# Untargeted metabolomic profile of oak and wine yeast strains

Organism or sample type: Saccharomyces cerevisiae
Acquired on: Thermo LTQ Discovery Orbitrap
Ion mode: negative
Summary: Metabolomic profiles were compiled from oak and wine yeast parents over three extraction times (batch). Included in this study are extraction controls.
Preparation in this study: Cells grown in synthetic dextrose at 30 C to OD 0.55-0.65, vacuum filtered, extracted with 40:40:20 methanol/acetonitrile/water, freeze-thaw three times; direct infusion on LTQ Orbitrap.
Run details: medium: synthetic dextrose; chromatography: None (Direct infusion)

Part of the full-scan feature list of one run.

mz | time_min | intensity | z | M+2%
655.712 | 0.52 | 3.4e5 | - | -
163.963 | 0.52 | 1.1e5 | - | -
163.875 | 0.52 | 8.4e4 | - | -
163.967 | 0.52 | 7.5e4 | - | -
195.605 | 0.52 | 6.9e4 | - | -
72.882 | 0.52 | 5.8e4 | - | -
99.043 | 0.52 | 2.7e4 | - | -
655.783 | 0.53 | 3.7e5 | - | -
59.050 | 0.53 | 3.2e5 | - | -
163.987 | 0.53 | 8.5e4 | - | -
164.035 | 0.53 | 7.4e4 | - | -
180.989 | 0.53 | 3.5e4 | - | -
97.030 | 0.53 | 3.5e4 | - | -
139.017 | 0.53 | 2.8e4 | - | -
655.424 | 0.54 | 4.1e5 | - | -
655.364 | 0.54 | 3.8e5 | - | -
655.028 | 0.54 | 2.0e5 | - | -
655.112 | 0.54 | 1.5e5 | - | -
654.892 | 0.54 | 1.1e5 | - | -
655.143 | 0.54 | 9.2e4 | - | -
163.843 | 0.54 | 5.8e4 | - | -
73.030 | 0.54 | 4.7e4 | - | -
72.788 | 0.54 | 3.2e4 | - | -
655.175 | 0.55 | 1.5e5 | - | -
163.866 | 0.55 | 9.4e4 | - | -
72.826 | 0.55 | 7.7e4 | - | -
163.832 | 0.55 | 7.7e4 | - | -
72.836 | 0.55 | 6.9e4 | - | -
72.811 | 0.55 | 5.4e4 | - | -
72.797 | 0.55 | 4.0e4 | - | -
72.795 | 0.55 | 3.9e4 | - | -
655.611 | 0.55 | 2.3e5 | - | -
655.048 | 0.55 | 2.0e5 | - | -
72.818 | 0.55 | 4.6e4 | - | -
326.631 | 0.55 | 3.9e4 | - | -
655.213 | 0.56 | 2.9e5 | - | -
163.787 | 0.56 | 7.3e4 | - | -
201.135 | 0.56 | 7.3e4 | - | -
163.805 | 0.56 | 6.8e4 | - | -
72.806 | 0.56 | 6.3e4 | - | -
163.894 | 0.56 | 5.8e4 | - | -
163.759 | 0.56 | 5.5e4 | - | -
72.789 | 0.56 | 4.3e4 | - | -
72.792 | 0.56 | 4.0e4 | - | -
163.770 | 0.56 | 4.0e4 | - | -
163.854 | 0.57 | 1.0e5 | - | -
72.821 | 0.57 | 5.7e4 | - | -
785.446 | 0.57 | 4.3e4 | - | -
72.807 | 0.57 | 4.3e4 | - | -
163.871 | 0.58 | 9.5e4 | - | -
72.812 | 0.58 | 4.6e4 | - | -
419.581 | 0.58 | 3.1e4 | - | -
72.819 | 0.59 | 4.2e4 | - | -
326.604 | 0.59 | 2.1e5 | - | -
163.847 | 0.59 | 8.0e4 | - | -
72.825 | 0.59 | 6.6e4 | - | -
326.595 | 0.60 | 1.9e5 | - | -
163.974 | 0.60 | 7.1e4 | - | -
656.021 | 0.61 | 2.4e5 | - | -
163.954 | 0.61 | 8.4e4 | - | -
679.657 | 0.61 | 5.6e4 | - | -
655.628 | 0.62 | 4.0e5 | - | -
655.838 | 0.62 | 3.0e5 | - | -
72.864 | 0.62 | 7.8e4 | - | -
571.104 | 0.62 | 2.6e4 | - | -
163.873 | 0.63 | 1.0e5 | - | -
655.948 | 0.63 | 3.7e5 | - | -
326.609 | 0.63 | 1.7e5 | - | -
163.943 | 0.63 | 9.5e4 | - | -
656.274 | 0.63 | 6.6e4 | - | -
163.998 | 0.63 | 6.1e4 | - | -
72.880 | 0.63 | 4.9e4 | - | -
321.243 | 0.63 | 3.6e4 | - | -
326.589 | 0.66 | 1.7e5 | - | -
655.967 | 0.66 | 1.4e5 | - | -
72.884 | 0.66 | 3.9e4 | - | -
655.242 | 0.67 | 2.4e5 | - | -
655.013 | 0.67 | 9.2e4 | - | -
163.913 | 0.67 | 5.6e4 | - | -
679.641 | 0.67 | 5.0e4 | - | -
72.862 | 0.68 | 4.6e4 | - | -
203.093 | 0.68 | 4.1e4 | - | -
163.958 | 0.68 | 8.1e4 | - | -
485.878 | 0.68 | 5.3e4 | - | -
656.008 | 0.69 | 4.3e5 | - | -
656.163 | 0.69 | 1.3e5 | - | -
72.887 | 0.69 | 5.3e4 | - | -
326.574 | 0.69 | 4.7e4 | - | -
163.962 | 0.70 | 7.9e4 | - | -
655.353 | 0.71 | 5.2e5 | - | -
163.867 | 0.72 | 9.1e4 | - | -
655.386 | 0.73 | 4.3e5 | - | -
